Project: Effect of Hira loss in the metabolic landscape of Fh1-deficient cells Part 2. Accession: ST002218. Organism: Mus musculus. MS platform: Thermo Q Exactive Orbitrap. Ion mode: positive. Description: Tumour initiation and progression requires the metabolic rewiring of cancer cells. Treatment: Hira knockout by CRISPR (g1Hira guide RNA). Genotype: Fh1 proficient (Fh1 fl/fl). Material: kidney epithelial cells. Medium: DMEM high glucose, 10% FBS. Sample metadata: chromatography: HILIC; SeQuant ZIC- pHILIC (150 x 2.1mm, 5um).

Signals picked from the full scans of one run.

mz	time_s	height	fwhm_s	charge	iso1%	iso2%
216.066	1061	2.2e5	116	-	-	-
180.964	1061	1.8e5	9	-	-	-
186.944	1061	1.7e5	20	-	-	-
226.936	1061	1.4e5	10	-	-	-
202.922	1061	1.1e5	27	-	-	-
114.091	1062	1.2e6	5	-	-	-
226.904	1062	4.5e5	9	-	-	-
266.897	1062	3.2e5	6	-	-	-
204.922	1062	1.6e5	11	-	-	-
292.908	1062	1.5e5	8	-	-	-
147.162	1062	1.4e5	51	-	-	-
460.841	1062	1.1e5	5	-	-	-
141.091	1062	9.8e4	119	-	-	-
130.142	1064	9.8e4	62	-	-	-
261.121	1065	2.3e5	116	-	-	-
425.214	1065	2.0e5	124	-	-	-
129.139	1067	1.2e6	162	-	-	-
405.200	1067	2.2e5	16	-	-	-
215.125	1069	6.5e5	26	-	-	-
208.002	1069	9.6e4	7	-	-	-
256.059	1070	3.1e5	9	-	-	-
257.136	1070	1.5e5	10	-	-	-
72.081	1070	1.1e5	33	-	-	-
537.166	1070	1.1e5	32	-	-	-
437.236	1070	9.9e4	15	-	-	-
128.913	1071	5.3e5	6	-	-	-
128.939	1072	8.8e5	16	-	-	-
128.968	1072	8.0e5	10	-	-	-
185.115	1072	6.7e5	18	-	-	-
273.167	1072	3.7e5	26	-	-	-
168.952	1072	2.9e5	15	-	-	-
168.938	1072	2.9e5	11	-	-	-
234.882	1072	1.5e5	14	-	-	-
771.783	1072	1.3e5	13	-	-	-
169.980	1074	9.8e5	16	-	-	-
157.084	1074	7.5e5	20	-	-	-
234.905	1074	5.8e5	15	-	-	-
875.776	1074	2.9e5	7	-	-	-
528.856	1074	2.7e5	6	-	-	-
227.125	1074	2.6e5	18	-	-	-
855.766	1074	1.9e5	9	-	-	-
199.094	1074	1.9e5	8	-	-	-
550.838	1074	1.8e5	11	-	-	-
781.304	1074	1.8e5	10	-	-	-
770.312	1074	9.7e4	16	-	-	-
760.794	1075	1.1e6	11	-	-	-
442.901	1075	1.1e6	14	-	-	-
853.794	1075	8.7e5	10	-	-	-
758.821	1075	8.0e5	10	-	-	-
685.830	1075	8.0e5	11	-	-	-
106.972	1075	7.9e5	9	-	-	-
674.839	1075	6.9e5	11	-	-	-
769.812	1075	6.1e5	13	-	-	-
862.813	1075	6.0e5	11	-	-	-
764.739	1075	5.4e5	10	-	-	-
895.786	1075	5.2e5	10	-	-	-
780.801	1075	5.2e5	8	-	-	-
209.973	1075	5.0e5	15	-	-	-
844.776	1075	4.4e5	10	-	-	-
707.811	1075	4.3e5	10	-	-	-
603.820	1075	3.9e5	6	-	-	-
749.802	1075	3.9e5	10	-	-	-
667.793	1075	3.4e5	5	-	-	-
583.809	1075	3.2e5	4	-	-	-
252.025	1075	3.0e5	18	-	-	-
663.848	1075	2.8e5	10	-	-	-
539.847	1075	2.6e5	10	-	-	-
559.857	1075	2.5e5	9	-	-	-
590.856	1075	2.3e5	8	-	-	-
843.304	1075	2.3e5	10	-	-	-
561.828	1075	2.2e5	11	-	-	-
605.792	1075	2.2e5	9	-	-	-
812.304	1075	1.9e5	7	-	-	-
759.323	1075	1.1e5	15	-	-	-
302.905	1075	1.1e5	14	-	-	-
740.784	1075	9.5e4	10	-	-	-
658.775	1076	1.3e6	11	1	6	-
309.203	1076	1.0e6	21	1	23	-
720.775	1076	9.7e5	11	-	-	-
804.758	1076	6.9e5	10	-	-	-
348.990	1076	6.2e5	21	-	-	-
842.803	1076	5.5e5	11	-	-	-
696.822	1076	5.5e5	10	-	-	-
643.838	1076	5.4e5	11	-	-	-
601.847	1076	4.7e5	8	-	-	-
623.829	1076	4.6e5	11	-	-	-
398.885	1076	4.4e5	14	-	-	-
826.739	1076	4.0e5	11	-	-	-
665.820	1076	3.6e5	11	-	-	-
634.821	1076	3.6e5	6	-	-	-
316.921	1076	3.4e5	13	-	-	-
105.042	1076	3.2e5	16	-	-	-
250.949	1076	3.1e5	9	-	-	-
296.051	1076	2.7e5	20	-	-	-
186.957	1076	2.4e5	13	-	-	-
833.785	1076	2.3e5	13	-	-	-
519.838	1076	2.3e5	10	-	-	-
656.802	1076	2.1e5	9	-	-	-
705.838	1076	1.9e5	7	-	-	-
292.877	1076	1.9e5	11	-	-	-
